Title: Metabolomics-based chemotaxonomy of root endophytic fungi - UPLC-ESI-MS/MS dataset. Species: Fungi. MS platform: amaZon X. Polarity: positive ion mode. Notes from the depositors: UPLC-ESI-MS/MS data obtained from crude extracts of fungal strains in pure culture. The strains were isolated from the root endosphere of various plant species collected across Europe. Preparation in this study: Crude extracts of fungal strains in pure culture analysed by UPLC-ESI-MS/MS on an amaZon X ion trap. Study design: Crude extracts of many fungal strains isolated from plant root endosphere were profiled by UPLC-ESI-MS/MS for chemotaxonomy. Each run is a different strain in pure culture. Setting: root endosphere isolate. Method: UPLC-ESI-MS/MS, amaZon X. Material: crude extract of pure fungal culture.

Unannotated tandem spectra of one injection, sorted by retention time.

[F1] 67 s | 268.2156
135.9543 100
247.9856 74
207.9144 38
237.0481 36
107.0490 33
250.9950 30
109.1288 29
139.9594 27
249.0961 24
223.8968 22
206.9316 21
164.0197 20
204.1675 19
234.8659 18
237.9676 17
153.1248 17
248.2422 17
222.9897 16

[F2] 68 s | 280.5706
263.1334 100
262.0423 62
260.9695 48
111.9873 48
239.1168 45
252.8432 43
204.9597 42
219.0236 40
223.9560 37
196.1198 37
221.1048 36
130.0196 35
207.0729 33
278.7225 32
276.7996 31
119.0322 31
259.8708 29
135.0304 28

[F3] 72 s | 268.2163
136.0061 100
250.0745 72
237.8569 61
247.9258 52
248.9632 44
250.9815 44
249.1855 44
221.0293 37
109.0087 33
256.9281 30
240.0054 21
258.8971 21
236.0530 21
190.9283 20
230.0536 20
222.0361 19
121.0491 19
187.9281 19

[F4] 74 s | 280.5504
245.0670 100
204.9948 88
263.1198 71
261.0484 68
248.0015 54
137.1138 51
135.0583 51
219.0056 50
249.8970 48
166.9515 47
112.0561 47
151.0135 45
187.0218 45
161.0683 40
163.0051 38
203.2421 37
219.9552 36
173.1316 35

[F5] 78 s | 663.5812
607.2808 100
551.2620 86
608.2523 44
552.2600 37
495.2188 25
496.2205 14
553.3109 4

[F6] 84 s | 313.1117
136.0135 100
109.0868 87
123.1181 68
219.2159 66
237.1389 66
294.1002 63
137.0151 60
121.0945 55
255.1617 43
266.1297 31
257.1758 31
292.9485 25
295.9415 25
294.8587 24
163.0789 22
222.0534 22
239.2097 22
171.2078 21

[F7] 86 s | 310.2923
135.9932 100
175.0792 16
237.1435 11
290.8478 9
292.9446 9
293.2610 8
292.2894 8
211.0791 7
247.2080 7
219.1773 6
137.0763 6
308.7353 6
220.9904 6
267.8567 6
249.9850 6
217.0844 6
182.0534 5
109.0142 5

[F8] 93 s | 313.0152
137.0022 100
293.2131 96
237.2100 95
123.0822 89
257.1527 88
219.1667 68
295.2056 62
251.9404 59
239.1208 54
294.2266 52
265.9868 48
163.0615 42
201.1376 39
293.8713 38
255.0857 36
289.1091 35
211.0807 35
265.1774 34

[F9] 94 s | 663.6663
607.2847 100
551.2355 72
552.2472 35
608.2520 31
495.2168 23
496.2060 14
553.2621 6
609.2900 5
497.2482 5

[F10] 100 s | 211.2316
192.0505 100
193.0072 94
183.0926 84
166.0529 71
194.0270 70
162.9903 69
190.9719 58
181.0759 38
182.1757 34
175.0601 33
113.9907 28
163.8327 28
167.0539 26
168.8966 26
138.0180 19
144.9905 17
111.0478 16
103.1076 16

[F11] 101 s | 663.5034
607.2584 100
551.2397 94
552.2213 38
608.2964 30
495.2187 27
496.2034 19
551.4631 7
607.5605 7
553.2190 6
645.3153 5
643.7192 5
552.4331 4
497.2159 4

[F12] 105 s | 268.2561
249.0757 100
251.0720 51
247.9322 34
220.8380 28
206.9555 27
240.1640 27
232.1271 27
249.8124 25
136.0049 23
196.9746 23
192.0038 21
167.0001 20
238.9602 19
165.1068 18
179.8695 18
237.8478 17
188.9595 16
250.2141 16

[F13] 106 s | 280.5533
263.0803 100
196.0994 55
262.0360 47
112.0769 42
219.0887 35
233.9761 35
176.9443 33
259.7499 32
126.0218 30
189.0938 29
234.9460 29
232.9712 27
256.3029 27
233.2124 25
163.1452 25
109.0898 22
266.0838 22
107.9721 20

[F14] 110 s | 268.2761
248.1068 100
196.0120 85
136.0201 84
221.0066 64
251.1268 62
207.1230 60
147.0669 60
250.0380 56
167.1470 56
239.0694 53
205.9637 49
136.9819 46
176.0842 46
190.9907 45
132.9315 44
223.8827 43
122.1040 43
248.9272 41

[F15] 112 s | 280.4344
168.1157 100
261.9835 96
137.0516 94
219.0496 86
121.0484 79
204.9154 74
245.1739 65
262.1777 64
248.8843 58
242.9932 56
277.7365 53
105.0217 50
262.9802 49
163.0666 49
123.0117 49
162.0225 47
112.0509 47
238.1610 47

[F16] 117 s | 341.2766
304.2374 100
323.0244 98
295.0459 73
296.8481 62
285.2881 62
113.0844 61
321.9958 61
325.0026 59
339.3181 57
303.2722 51
163.0219 51
248.9267 48
281.8627 47
313.1767 46
327.9960 46
277.9908 44
323.9988 44
164.0047 43

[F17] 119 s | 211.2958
191.8766 100
138.0633 72
191.0971 64
134.9109 63
149.0670 59
181.0584 57
193.8985 48
192.8667 47
137.0531 44
168.8513 41
153.1157 41
159.0532 40
183.0739 31
177.1463 28
185.9594 27
174.9889 24

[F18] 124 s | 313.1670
219.1816 100
137.1014 61
237.1503 47
294.1556 46
294.8906 43
111.0789 42
295.2150 42
297.0485 39
257.1114 36
109.0268 34
238.1940 34
293.0753 33
292.7847 33
240.8968 29
252.9144 29
284.0845 27
163.0258 27
239.0555 25

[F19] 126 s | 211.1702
181.0549 100
191.1324 50
190.9130 35
187.0218 30
194.1465 28
131.9588 25
191.9286 22
173.0365 20
133.1765 19
153.0567 19
100.0390 16
126.0825 15
149.0750 14
181.8956 12
183.0466 11
192.9907 10
176.9582 6
149.8642 6

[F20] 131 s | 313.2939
295.0836 100
257.1292 98
237.1898 91
239.1902 79
219.1273 73
123.1432 71
109.0837 63
137.0474 49
309.9915 45
135.0898 39
294.2244 39
165.1801 38
294.0595 38
270.7545 37
283.1588 33
172.7895 33
238.0703 30
133.1291 30

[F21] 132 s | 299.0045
281.1504 100
185.8833 61
111.0778 50
243.0586 49
109.1117 49
280.1353 46
279.9614 46
186.9049 41
252.9383 33
279.1991 24
269.9821 23
283.2218 22
295.7847 21
236.9831 21
285.2398 20
239.9701 20
163.1046 19
282.1774 19

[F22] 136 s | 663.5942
607.2848 100
551.2281 91
552.1973 38
495.2219 28
608.2775 25
496.0926 7
553.2178 5
496.3261 4

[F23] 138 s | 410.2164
283.0868 100
189.9751 88
162.0394 31
289.0430 25
191.0999 21
348.8382 14
284.0849 13
288.7524 13
379.1934 11
217.1608 10
134.0942 9
203.1104 9
244.9911 8
392.0605 8
234.0043 7
189.1349 7
163.0376 7
296.0400 6

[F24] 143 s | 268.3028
257.2885 100
111.0761 95
135.9705 81
248.9293 77
249.8672 68
251.8422 67
220.9497 66
228.2095 66
194.8164 63
249.2046 57
251.0984 54
135.1477 49
141.0217 46
151.0584 46
248.1342 45
206.8342 45
255.0853 42
250.1903 42

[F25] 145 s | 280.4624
218.9491 100
263.1621 56
261.0502 50
263.7858 48
177.0715 44
261.8319 44
112.0494 43
204.8926 37
135.0128 36
238.1242 35
180.0216 34
252.2976 34
219.9460 33
210.0262 32
233.9960 30
244.9597 29
104.9905 29
236.1636 29

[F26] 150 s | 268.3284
233.1859 100
249.9440 99
249.0381 96
231.0714 85
251.1447 78
239.0205 61
193.0752 61
240.0248 57
139.0134 54
133.1468 51
180.9903 44
129.0182 42
257.2142 41
214.8025 38
206.9897 37
203.1714 35
238.2403 34
190.0046 33

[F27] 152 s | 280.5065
263.0663 100
204.9937 50
261.1155 44
219.9540 40
153.0365 37
218.9140 33
223.0535 29
137.0253 29
234.8478 28
146.9609 26
260.9161 25
245.1694 25
248.9509 22
250.2074 21
210.0216 21
133.0425 20
148.9260 20
265.1545 19

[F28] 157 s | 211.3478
190.9990 100
193.0035 65
183.0099 53
137.9366 51
180.9782 43
195.9587 39
170.8345 35
106.9148 33
179.1163 32
138.1227 31
121.1464 29
133.0531 27
130.9596 27
189.9502 27
191.8715 22
194.9785 21
150.9906 21
193.2321 19

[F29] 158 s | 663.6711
607.2418 100
551.2443 75
608.2578 24
552.1939 22
495.1833 15
496.1729 13
607.4283 11
553.3113 10
551.5323 5
552.4720 4

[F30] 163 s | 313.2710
294.1300 100
109.0856 97
296.1124 71
257.2506 68
237.2587 67
123.0373 52
251.9299 40
272.9784 37
294.7142 37
277.0533 36
238.1056 35
293.1384 35
141.0905 34
295.1372 33
270.9178 33
117.0720 32
297.2242 26
294.9628 26

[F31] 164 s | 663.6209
607.2796 100
551.2516 70
552.2244 38
608.2831 37
495.1766 28
496.1722 14
607.7794 5
553.2888 5
609.3461 5
616.0264 4
608.4895 4

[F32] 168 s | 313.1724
237.1268 100
219.1169 85
295.0388 68
294.0912 62
257.1996 58
109.0512 52
137.0574 45
238.1611 45
125.1102 44
258.0958 43
123.0183 36
239.1043 35
135.0229 33
281.1738 33
251.8438 29
255.1426 29
293.0486 26
269.7592 25

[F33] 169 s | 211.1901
181.0130 100
195.8045 74
183.1284 74
192.0412 72
192.8743 69
146.9908 51
191.7807 49
193.0686 48
164.9187 35
191.0903 34
150.9906 24
163.0221 18
124.1467 15
109.1154 15
149.8959 12
163.8953 10
138.1767 10

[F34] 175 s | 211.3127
191.1679 100
191.8768 62
192.8879 46
193.1553 25
183.0097 25
167.8653 19
163.9593 19
148.9354 17
190.8344 16
139.9579 14
168.9588 13
194.0526 11
133.1696 11
194.7715 11
152.9593 7
120.9876 6
151.0522 5
195.8969 4

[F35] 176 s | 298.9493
281.1219 100
186.8753 72
243.1631 64
280.0518 58
279.1638 46
155.1737 39
137.1050 29
187.9090 29
262.9875 28
282.2270 27
185.8588 27
237.1325 26
239.9414 24
280.1943 24
163.0814 23
111.1041 22
201.0219 22
148.9951 21

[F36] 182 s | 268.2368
249.0077 100
202.9829 54
231.0154 45
250.0823 44
251.0285 35
122.9672 34
213.0530 32
237.9696 31
176.9942 31
224.0302 30
136.0778 27
178.8343 26
239.0764 26
248.0497 26
188.9825 24
186.9281 20
210.8990 17
130.9596 17

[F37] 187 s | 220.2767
202.0624 100
161.0134 80
199.8706 10
178.0473 9
173.9593 8
203.0277 7
145.9905 7
190.1127 4
187.8042 4

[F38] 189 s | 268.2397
247.9533 100
250.9535 78
248.8970 69
135.9810 66
239.0366 58
220.9208 41
249.0809 40
250.0711 37
240.0405 34
139.1017 34
112.0750 34
233.0434 29
238.8049 29
193.0196 29
235.1725 27
207.0600 26
202.9094 26
229.9820 26

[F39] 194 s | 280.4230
262.1778 100
261.8304 91
248.9305 86
111.0417 69
261.0989 68
245.1478 63
263.0514 61
140.1292 59
187.0574 52
149.0502 47
243.9741 44
147.1025 38
219.8419 36
259.0582 36
234.8682 35
235.8547 34
144.8970 33
136.1238 32

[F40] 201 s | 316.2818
102.0753 100
123.0671 34
184.0576 10
299.1319 8
103.0901 5
255.0022 5
128.0828 5

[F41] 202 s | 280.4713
261.9016 100
260.9984 87
112.0716 46
220.7976 46
230.9850 44
263.2358 40
262.1700 38
217.0844 35
249.8866 34
196.0832 33
262.9608 33
235.0453 32
148.9635 32
163.1029 31
150.9281 29
137.0329 24
132.9094 24
277.1481 23

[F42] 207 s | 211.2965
191.9373 100
193.9281 49
182.1863 46
181.1857 40
151.0697 31
193.0338 30
149.0949 20
190.8389 19
150.0305 17
147.9595 16
150.8138 13
167.8344 13
141.8969 12
183.8650 12
177.9904 11
153.0215 10
206.8355 10
147.0528 9

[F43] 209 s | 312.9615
281.0553 100
294.0331 37
123.0492 36
237.1227 35
219.0930 34
125.0087 34
251.9164 28
282.0901 24
295.0776 21
177.0802 21
293.1214 21
109.0269 21
266.0323 20
257.2251 20
279.0101 18
228.0395 15
292.7756 15
276.0240 15

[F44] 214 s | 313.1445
281.0634 100
237.0978 42
297.2646 34
294.1015 31
282.0131 24
219.1682 20
293.9062 20
257.1217 20
265.9318 19
285.9612 19
279.0077 18
123.0887 17
295.0632 17
187.9736 17
247.1395 17
109.0415 15
233.9156 14
201.0806 14

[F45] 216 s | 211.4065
192.0206 100
192.8387 72
137.0845 47
153.0577 28
191.2068 28
192.9562 27
173.8657 24
150.9642 24
138.0844 21
132.0221 18
183.0562 17
191.0107 12
177.9594 11
166.9908 11
193.9704 10
138.9262 7
155.1449 6
148.1769 6

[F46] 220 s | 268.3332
249.0209 100
249.9676 54
222.0227 26
222.7982 25
251.0105 23
220.8862 22
208.9512 19
247.9826 18
155.0806 17
165.0832 17
231.1315 17
227.2227 15
258.9905 15
175.0624 15
233.0629 14
238.9909 13
178.8652 12
231.9808 11

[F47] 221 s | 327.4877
133.0350 100
308.0080 69
295.0807 67
311.1103 63
310.1245 51
283.0305 49
308.8901 44
309.1776 38
239.1507 36
306.3576 35
177.0631 28
217.2111 27
267.2741 26
280.9077 25
266.0485 22
283.7567 22
211.1470 18
253.0815 18

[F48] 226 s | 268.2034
249.0336 100
193.9269 87
250.0866 59
248.0548 58
221.8987 50
251.0845 47
123.9453 31
220.1458 28
231.0067 21
150.0060 20
222.8686 17
146.8969 17
240.8078 16
204.9864 16
200.0532 14
239.9710 14
219.2094 14
230.2403 13

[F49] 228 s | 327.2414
309.0675 100
283.1050 71
308.0543 52
309.8755 39
285.9002 28
310.9881 25
310.1371 23
228.0096 22
235.0380 19
267.1900 18
295.0184 18
282.0523 18
271.2067 18
290.9866 17
265.0320 17
133.0400 17
235.9269 16
217.1421 16

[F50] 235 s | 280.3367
263.0989 100
261.1001 86
136.9819 74
262.0941 50
179.9956 36
234.9633 33
217.0048 24
219.9125 24
244.9551 23
205.0525 22
233.9319 20
111.0118 16
206.9137 15
252.9331 14
205.9711 13
124.0530 12
250.0548 11
218.9970 11

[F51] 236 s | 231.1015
212.9714 100
181.0252 52
184.9647 20
211.0407 18
181.9499 13
169.9843 11
201.0423 9
183.9416 9
183.0163 8
129.0531 7
215.0770 6
212.0989 5
108.1098 5
169.0216 5
203.1203 4
128.0844 4

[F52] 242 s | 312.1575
176.9962 100
187.9923 83
145.0101 74
117.0398 11
178.0185 10
146.0228 9
189.0096 5
175.0044 5
295.0360 5

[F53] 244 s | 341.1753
323.1142 100
305.1005 16
324.0615 15
139.0299 7
322.1572 5

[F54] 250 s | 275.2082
182.0413 100
243.0255 76
200.0470 71
225.0436 47
165.0349 32
164.0061 25
207.9851 23
206.9724 19
141.0159 17
183.0421 13
201.0164 12
154.1113 12
159.0226 12
119.0574 11
138.9935 11
174.9965 10
156.9522 9
226.0292 9

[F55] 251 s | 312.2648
176.9680 100
144.9948 85
187.9691 79
295.1230 74
293.0511 69
294.0356 49
237.0225 28
167.1227 26
277.1028 22
262.9839 20
282.9288 18
292.0292 17
188.8798 17
269.8791 16
125.0133 16
279.1071 16
123.0197 15
239.0803 15

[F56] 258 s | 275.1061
144.0245 100
256.0481 71
255.0352 59
182.0731 51
200.0544 49
225.0253 44
243.0349 33
246.8802 31
256.9293 31
230.0603 24
208.0438 22
257.9853 21
227.9937 20
161.0242 19
243.9763 19
164.0039 19
245.0856 17
166.9645 15

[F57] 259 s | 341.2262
323.0674 100
305.0941 31
324.0773 24
306.0776 6

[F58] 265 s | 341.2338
323.0616 100
305.0663 29
324.0720 20
306.0763 6

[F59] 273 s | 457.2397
413.1118 100
439.1168 90
440.1377 42
285.0242 26
421.1199 21
228.0135 21
395.1201 20
414.1166 19
268.0278 13
422.1521 9
210.0157 9
441.0728 9
396.1134 9
184.1127 9
267.0314 8
240.0668 8
357.0648 8
239.0254 8

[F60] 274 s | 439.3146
421.1200 100
281.1170 93
181.0193 56
422.1249 46
254.0665 41
236.0734 37
339.0427 31
403.1309 28
329.0206 28
311.0048 22
321.0402 16
185.9883 15
292.9874 14
284.9955 13
341.0681 13
282.1061 12
423.0778 11
182.9712 10

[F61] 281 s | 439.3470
421.1130 100
420.0932 40
281.1212 34
423.1122 32
422.0959 31
236.0356 27
340.9795 19
311.0087 18
329.0361 18
180.9996 16
218.0319 15
403.1332 13
407.2436 13
404.0206 13
421.2349 13
338.9584 12
321.0746 11
339.9983 11

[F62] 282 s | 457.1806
439.1031 100
440.0699 30
267.0204 20
285.0441 15
421.1443 14
413.1258 13
228.0245 13
395.1009 12
246.0093 10
321.0387 9
423.1011 8
357.1049 6
396.1239 5
278.0454 5
249.0211 5
338.9897 5
315.0270 4

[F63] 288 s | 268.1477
249.0232 100
248.0498 75
249.9864 43
251.0700 29
223.0901 23
237.0262 22
219.9953 21
224.9419 20
238.2368 19
207.0058 16
167.9836 15
136.0538 15
220.9905 14
208.0219 14
224.1891 14
138.0185 13
194.9908 12
211.0582 12

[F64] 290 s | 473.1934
455.0620 100
456.0865 40
437.1270 38
301.0384 33
373.0193 25
454.1038 20
457.1604 18
439.0643 16
438.1453 14
412.1314 13
423.1301 13
354.9875 13
453.1924 12
386.1164 12
282.9808 11
442.0675 11
397.1330 11
372.2025 11

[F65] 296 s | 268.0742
248.0250 100
249.0068 67
250.0824 42
230.0224 30
136.0831 30
233.0430 24
237.1048 22
207.0037 22
231.0900 20
169.0281 20
221.0024 19
238.0016 18
222.9622 17
251.0239 17
239.0165 16
168.0222 16
223.9234 15
178.9942 15

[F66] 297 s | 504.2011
487.1480 100
455.0699 94
459.1761 59
488.1151 33
456.0395 32
485.0978 25
473.0517 23
486.0233 23
249.0296 17
473.9900 12
309.0345 12
457.9398 10
204.9318 9
486.6527 9
340.9410 9
475.9357 8
357.9327 8
424.1791 8

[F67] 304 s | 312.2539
145.0082 100
176.9601 96
217.9590 25
188.0122 21
191.9754 20
295.0471 16
142.9803 14
146.0039 12
294.0691 12
177.9540 12
175.0013 12
180.9782 12
116.9959 12
202.9936 11
267.0505 10
161.9947 9
262.9817 9
279.1278 9

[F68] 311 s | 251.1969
209.0668 100
207.0096 17
233.0380 16
232.0629 9
190.9709 6
138.9694 6
210.0145 6
140.9948 4
218.9855 4

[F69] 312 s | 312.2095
280.1263 100
292.0839 59
293.0412 41
266.0540 41
145.0048 40
279.0856 35
295.0435 31
177.0340 31
218.0500 27
296.0389 26
207.0162 25
294.0791 20
266.9573 19
181.0436 17
142.9472 17
260.9863 15
117.0278 12
212.0233 12

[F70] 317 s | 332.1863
296.0552 100
179.9947 95
314.0808 37
214.0009 27
297.0537 17
180.9896 15
196.0165 12
266.0627 6
313.3318 5
314.6746 4

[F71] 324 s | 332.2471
296.0651 100
297.0588 18
179.9938 13
314.0354 9
214.0261 7
195.9846 6

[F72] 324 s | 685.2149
354.0354 100
355.0298 20
639.2493 10

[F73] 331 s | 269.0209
251.0521 100
209.0302 49
207.0629 41
141.0721 38
225.0201 33
233.0538 33
219.0628 22
248.9944 19
155.0920 18
139.0125 16
237.0422 14
165.0501 12
252.0008 12
250.1400 11
205.0487 10
179.0876 10
181.0196 9
112.1395 8

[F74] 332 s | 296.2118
183.9891 100
278.1026 55
277.1284 29
264.9786 22
279.0425 21
236.0914 20
211.9161 18
197.9537 18
255.1046 16
276.8861 15
276.2505 12
254.1298 12
100.0254 11
228.9914 11
153.9959 10
261.0924 10
240.0506 10
157.9203 10
